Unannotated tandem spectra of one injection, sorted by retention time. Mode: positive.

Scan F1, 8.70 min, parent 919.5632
strong (>30%): 591.2590 592.2617 919.5631
medium (5-30%): 476.2523 477.2583 491.2436 503.2402 506.2666 518.2316 531.2354 535.2374 536.2404 563.2631 564.2682 578.2886 579.2908 593.2627 604.2659 609.2716 622.2794 623.2821 651.2792 659.2887 677.2974 678.3000 901.5506 902.5594 903.5656

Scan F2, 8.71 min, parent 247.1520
strong (>30%): 124.0616
medium (5-30%): 148.0637 165.0941
weak (<5%): 83.0298 107.0313 125.0651 149.0674 166.0954

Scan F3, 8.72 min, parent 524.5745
strong (>30%): 268.2869 296.3199 522.5948 524.5743
medium (5-30%): 269.2901 297.3236 506.5635
weak (<5%): 272.2823 300.3150 507.5661

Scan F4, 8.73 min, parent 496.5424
strong (>30%): 494.5623 496.5422
medium (5-30%): 240.2540 268.2872 269.2908 296.3196 478.5322
weak (<5%): 297.3224 479.5368

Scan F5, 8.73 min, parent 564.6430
strong (>30%): 564.6424
medium (5-30%): 267.2552
weak (<5%): 208.1905 254.2685 265.2376 268.2576 282.3054 284.3190 296.3228 297.3217 300.3149 310.2989 310.3366 312.3183 312.3511 324.3543 352.3869 548.6138 561.4873 562.6276

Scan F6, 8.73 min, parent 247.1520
strong (>30%): 124.0613
medium (5-30%): 107.0334 125.0637 148.0635 165.0933
weak (<5%): 83.0289

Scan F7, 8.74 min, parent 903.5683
strong (>30%): 520.2445 606.2836 903.5687
medium (5-30%): 460.2220 492.2496 505.2198 515.2445 519.2372 521.2495 548.2760 575.2654 576.2665 593.2754 607.2873 635.2891 661.3040 662.3054 885.5576 886.5620 887.5676
weak (<5%): 461.2290 493.2549 522.2524 547.2659 549.2792 608.2870 703.3526 825.5381

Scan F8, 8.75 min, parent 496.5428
strong (>30%): 268.2868 494.5634 496.5424
medium (5-30%): 240.2538 269.2903 296.3209 478.5296
weak (<5%): 272.2820 297.3228

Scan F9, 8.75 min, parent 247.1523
strong (>30%): 124.0611
medium (5-30%): 107.0336 125.0636 148.0646 165.0908

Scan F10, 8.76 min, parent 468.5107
strong (>30%): 466.5285 468.5097
medium (5-30%): 212.2199 240.2544 268.2878 296.3208 297.3209 450.4987
weak (<5%): 95.0556 109.0748 123.0212 156.1546 160.1484 163.0472 184.1869 191.0477 198.2041 213.2240 216.2166 217.2233 223.0798 230.2325 269.2875 283.2525 300.3199 352.3841 423.2026 451.4977

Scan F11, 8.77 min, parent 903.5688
strong (>30%): 520.2437 606.2833 903.5681
medium (5-30%): 460.2225 461.2267 492.2490 493.2531 505.2214 515.2406 519.2366 521.2466 548.2756 575.2643 576.2672 593.2747 607.2882 635.2886 661.3043 662.3061 885.5568 886.5635 887.5674
weak (<5%): 459.2149 547.2669 591.2574 594.2802 608.2904 636.2909

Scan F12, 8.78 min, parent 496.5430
strong (>30%): 268.2868 494.5628 496.5429
medium (5-30%): 240.2544 269.2903 296.3195 478.5309
weak (<5%): 297.3239 479.5338

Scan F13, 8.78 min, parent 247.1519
strong (>30%): 124.0618 148.0636
medium (5-30%): 107.0323 125.0654 165.0922
weak (<5%): 189.0959

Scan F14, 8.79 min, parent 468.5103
strong (>30%): 296.3188 466.5311 468.5103
medium (5-30%): 212.2213 213.2232 240.2529 268.2838 297.3226 450.4994
weak (<5%): 85.0721 156.1553 184.1873 195.0849 216.2182 241.2573 251.1114 269.2879 282.2977 283.2523 324.3535 352.3806 365.1865 409.2101 451.4992

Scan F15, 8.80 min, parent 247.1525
strong (>30%): 124.0616
medium (5-30%): 107.0329 125.0621 148.0655 165.0933
weak (<5%): 83.0316

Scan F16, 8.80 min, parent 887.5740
strong (>30%): 887.5722
medium (5-30%): 592.2687 593.2762 885.5567
weak (<5%): 473.2286 487.2487 515.2419 516.2385 532.2400 533.2515 547.2689 575.2662 576.2723 591.2650 594.2795 595.2859 609.2686 610.2678 827.5515 828.5485 855.5481 869.5562 870.5695 885.7173

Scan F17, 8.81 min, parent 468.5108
strong (>30%): 296.3184 466.5312 468.5104
medium (5-30%): 212.2197 240.2540 268.2899 297.3244 450.4996
weak (<5%): 179.0833 193.0648 203.0514 213.2257 216.2174 223.0785 241.2591 242.2693 251.1149 269.2861 282.3079 300.3104 324.3525 352.3843 451.5048 465.2256 466.4358

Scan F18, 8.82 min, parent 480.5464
strong (>30%): 480.5467
weak (<5%): 170.1708 226.2387 228.2539 237.0929 254.2695 256.2906 268.2848 284.3169 296.3212 307.1374 352.3841 464.5196 478.2802 478.4354 478.5337

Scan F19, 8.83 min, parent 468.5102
strong (>30%): 212.2208 296.3194 466.5307 468.5096
medium (5-30%): 213.2242 240.2537 268.2842 297.3262 450.4961 451.5005
weak (<5%): 93.0390 123.0156 156.1519 184.1880 198.2041 216.2142 241.2563 267.1087 270.2980 283.2518 300.3145 324.3535 352.3851 465.2373 466.4351

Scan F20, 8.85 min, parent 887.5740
strong (>30%): 887.5739
weak (<5%): 515.2421 533.2496 547.2635 575.2629 576.2721 591.2633 592.2681 593.2757 594.2798 609.2772 811.5506 827.5551 828.5564 856.5513 869.5649 870.5637 885.5612

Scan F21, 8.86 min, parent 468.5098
strong (>30%): 212.2208 296.3197 466.5310 468.5105
medium (5-30%): 213.2217 240.2545 268.2874 297.3264 450.4978 451.5035
weak (<5%): 156.1553 216.2166 223.0768 237.0918 241.2554 242.2711 269.2919 270.3051 300.3137 352.3884 466.4338

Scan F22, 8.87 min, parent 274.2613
strong (>30%): 274.2615
medium (5-30%): 70.0315 88.0452 106.0595 255.2358 256.2511
weak (<5%): 212.2218 230.1234

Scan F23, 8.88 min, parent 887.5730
strong (>30%): 887.5729
weak (<5%): 515.2419 516.2473 533.2540 534.2529 575.2652 576.2692 591.2614 592.2726 593.2740 594.2810 827.5522 828.5566 829.5558 855.5538 869.5659 885.5580

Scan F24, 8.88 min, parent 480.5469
strong (>30%): 480.5475
weak (<5%): 179.0849 209.0573 226.2357 228.2504 237.0915 254.2728 256.2871 268.2899 284.3205 296.3208 464.5114 478.2677 478.4066 478.5287

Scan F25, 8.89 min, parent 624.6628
strong (>30%): 622.0290 622.6497
medium (5-30%): 323.3228 477.9855 540.0048 623.0319 624.6619
weak (<5%): 267.2558 296.3221 352.3843 393.9648 558.0187

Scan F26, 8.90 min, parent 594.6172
strong (>30%): 295.2870 592.6405 594.6179
medium (5-30%): 95.0568 239.2218 267.2520 268.2516 268.2884 282.3050 283.2516 296.3212 300.3141 310.2986 311.2865 312.3111 323.3237 324.3495 328.3472 338.3335 340.3459 352.3882 533.2517 536.6028 547.2792 576.6055 576.6619 591.3326 591.6564

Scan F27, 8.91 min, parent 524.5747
strong (>30%): 268.2868 296.3201 522.5950 524.5745
medium (5-30%): 269.2906 297.3230 506.5636
weak (<5%): 272.2822 300.3143 507.5674

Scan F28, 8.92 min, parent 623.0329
strong (>30%): 267.2557 323.3217 477.9847 540.0032 623.0312
medium (5-30%): 268.2633 287.9353 296.3212 300.3138 310.3010 311.2855 324.3249 331.9476 351.9499 352.3831 366.3653 368.3819 393.9637 413.9705 415.9660 455.9818 457.9747 475.9921 541.0093 558.0164 604.6415 606.6558 620.6376

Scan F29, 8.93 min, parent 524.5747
strong (>30%): 268.2868 296.3199 522.5944 524.5742
medium (5-30%): 269.2904 297.3233 506.5625
weak (<5%): 270.3006 272.2815 300.3150 507.5671

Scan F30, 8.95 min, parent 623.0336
strong (>30%): 267.2557 323.3211 477.9854 540.0032 558.0151 623.0300
medium (5-30%): 268.2612 289.9298 296.3215 297.3221 300.3146 310.3006 324.3227 331.9457 351.9491 352.3855 353.9415 356.3785 366.3674 393.9659 413.9703 415.9663 455.9846 475.9907 541.0122 604.6376 605.6404 620.6484

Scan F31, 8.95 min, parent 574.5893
strong (>30%): 574.5870
medium (5-30%): 123.0156 268.2868 282.3078 294.3011 296.3196 321.2910 322.2927 324.3524 352.3869 562.6265 571.4807 571.5082 572.5178 572.5729
weak (<5%): 291.1462 560.5629

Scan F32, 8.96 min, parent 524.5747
strong (>30%): 268.2868 296.3200 522.5948 524.5746
medium (5-30%): 269.2906 297.3231 506.5628
weak (<5%): 272.2825 300.3155 507.5668

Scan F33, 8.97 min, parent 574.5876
strong (>30%): 574.5865
medium (5-30%): 251.1131 268.2867 282.3037 293.1317 294.3062 296.3201 321.2884 322.2933 324.3529 352.3827 502.4517 560.6115 562.6279 571.4744 571.5709 572.4996 572.5672

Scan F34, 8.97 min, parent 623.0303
strong (>30%): 267.2544 323.3208 477.9857 540.0038 623.0309
medium (5-30%): 289.9346 296.3195 300.3181 310.2994 331.9437 351.9512 352.3871 353.3870 356.3780 366.3633 368.3786 393.9673 413.9742 415.9665 416.9526 455.9829 475.9886 541.0115 558.0161 604.6383 605.6487 620.6376 621.4283

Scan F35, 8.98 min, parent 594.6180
strong (>30%): 295.2879 592.6383 594.6198
medium (5-30%): 239.2223 265.2415 267.2553 268.2578 282.3026 296.2919 296.3199 298.2985 310.2996 311.2861 312.3136 323.3181 324.3193 324.3555 327.3293 328.3457 340.3474 352.3881 533.2580 536.6051 576.6129 576.6432 591.6613 592.4905
weak (<5%): 283.2491

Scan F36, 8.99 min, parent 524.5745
strong (>30%): 268.2867 296.3199 522.5948 524.5743
medium (5-30%): 269.2903 297.3233 506.5633
weak (<5%): 272.2822 300.3153 507.5666

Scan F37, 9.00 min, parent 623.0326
strong (>30%): 267.2549 323.3214 477.9835 540.0032 558.0161 623.0303
medium (5-30%): 268.2605 287.9311 296.3209 300.3142 310.2990 324.3245 331.9469 333.9440 352.3842 366.3638 368.3837 373.9594 393.9619 413.9718 415.9652 455.9836 475.9875 541.0056 604.6396 605.6450 606.6542 620.6354

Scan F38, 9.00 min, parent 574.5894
strong (>30%): 324.3529 574.5872
medium (5-30%): 123.0919 237.0918 268.2924 270.3015 294.2998 296.3207 300.3105 321.2906 322.2934 322.3477 352.3869 560.6101 562.6287 571.5040 571.5710 572.4995 572.5876
weak (<5%): 267.2586 571.4189

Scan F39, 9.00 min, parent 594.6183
strong (>30%): 267.2548 295.2868 592.6360 594.6193
medium (5-30%): 239.2198 268.2571 268.2902 282.3028 283.2492 296.2899 296.3210 300.3166 310.3015 311.2981 312.3156 323.3204 324.3243 324.3496 327.3269 328.3492 338.3359 340.3467 341.3594 352.3863 536.6105 576.6329 578.6140 591.6521

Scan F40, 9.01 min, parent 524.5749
strong (>30%): 268.2871 296.3201 522.5950 524.5745
medium (5-30%): 269.2909 297.3236 506.5638
weak (<5%): 270.3013 272.2821 300.3153 507.5675

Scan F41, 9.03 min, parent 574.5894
strong (>30%): 324.3520 574.5891
medium (5-30%): 268.2905 279.1439 282.3053 296.3198 321.2896 322.2971 350.3703 352.3821 557.2996 560.6171 562.6259 571.4935 571.5935 572.5073 572.5603
weak (<5%): 300.3163

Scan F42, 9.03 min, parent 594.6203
strong (>30%): 267.2550 310.2992 592.6391 594.6219
medium (5-30%): 239.2233 240.2261 272.2800 282.2646 282.3036 283.2516 295.2902 296.2900 296.3249 297.3188 300.3118 309.3155 310.3342 311.2915 312.3149 323.3170 324.3542 327.3283 328.3442 338.3329 352.3860 576.6133 577.6080 591.6636

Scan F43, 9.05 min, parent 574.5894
strong (>30%): 574.5872
medium (5-30%): 268.2884 294.3038 296.3187 300.3135 321.2889 322.2944 324.3541 352.3766 560.6053 562.6295 571.6005 572.5155 572.5558
weak (<5%): 328.3492 571.3892 571.4995

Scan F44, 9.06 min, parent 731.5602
strong (>30%): 433.3022 729.5484 731.5596
medium (5-30%): 319.2132 434.3058 728.6071 729.6058
weak (<5%): 282.2646 292.2877 310.3022 321.2320 435.3164 710.6597 711.5286 711.6749 713.5475 728.6691

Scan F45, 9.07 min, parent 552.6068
strong (>30%): 296.3202 552.6064
medium (5-30%): 297.3236 300.3153 534.5956
weak (<5%): 282.3038 535.5990 550.6260

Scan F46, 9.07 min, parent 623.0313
strong (>30%): 477.9844 540.0055 623.0317
medium (5-30%): 267.2563 268.2581 296.3210 300.3152 310.3020 323.3207 324.3293 331.9434 352.3838 366.3653 373.9550 393.9654 413.9720 415.9650 455.9839 475.9901 541.0045 558.0156 604.6412 606.6528 620.6453
weak (<5%): 289.9326 356.3805 411.9743 620.4240

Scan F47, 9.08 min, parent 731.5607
strong (>30%): 433.3029 729.5474 731.5601
medium (5-30%): 319.2140 434.3051 435.3110
weak (<5%): 282.2734 310.3000 320.2165 321.2308 687.4456 710.6650 711.5441 712.5309 728.6449

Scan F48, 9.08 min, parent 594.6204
strong (>30%): 310.2986 592.6391 594.6199
medium (5-30%): 239.2211 267.2550 268.2549 268.2866 283.2535 283.3073 295.2848 296.3194 300.3158 309.3160 311.2938 312.3130 323.3199 324.3542 327.3306 328.3469 338.3307 340.3528 356.3860 536.6097 576.6006 576.6487 591.6171 591.6610 592.6718

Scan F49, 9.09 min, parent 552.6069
strong (>30%): 296.3203 552.6067
medium (5-30%): 297.3236 300.3154 534.5959
weak (<5%): 282.3043 535.5995 550.6263

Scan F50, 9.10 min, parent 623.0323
strong (>30%): 540.0031 623.0319
medium (5-30%): 267.2563 289.9324 296.3220 300.3158 323.3214 324.3221 331.9415 351.9529 352.3837 366.3636 393.9650 413.9700 415.9636 455.9854 457.9822 475.9902 477.9854 541.0076 558.0140 604.6409 620.6438
weak (<5%): 310.2992 312.3186 329.9489 353.9459 395.9593

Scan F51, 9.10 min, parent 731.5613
strong (>30%): 433.3024 434.3073 729.5495 731.5626
medium (5-30%): 319.2148 321.2264 435.3107 710.6754 713.5560
weak (<5%): 184.0555 282.2708 310.3011 311.3005 320.2177 711.5367 728.5940

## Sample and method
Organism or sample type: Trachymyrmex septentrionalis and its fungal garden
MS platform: impact HD
Run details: material: fungus garden; latitude and longitude as deposited: 39.71 N, 74.66 W; extract: dichloromethane:methanol 2:1
Data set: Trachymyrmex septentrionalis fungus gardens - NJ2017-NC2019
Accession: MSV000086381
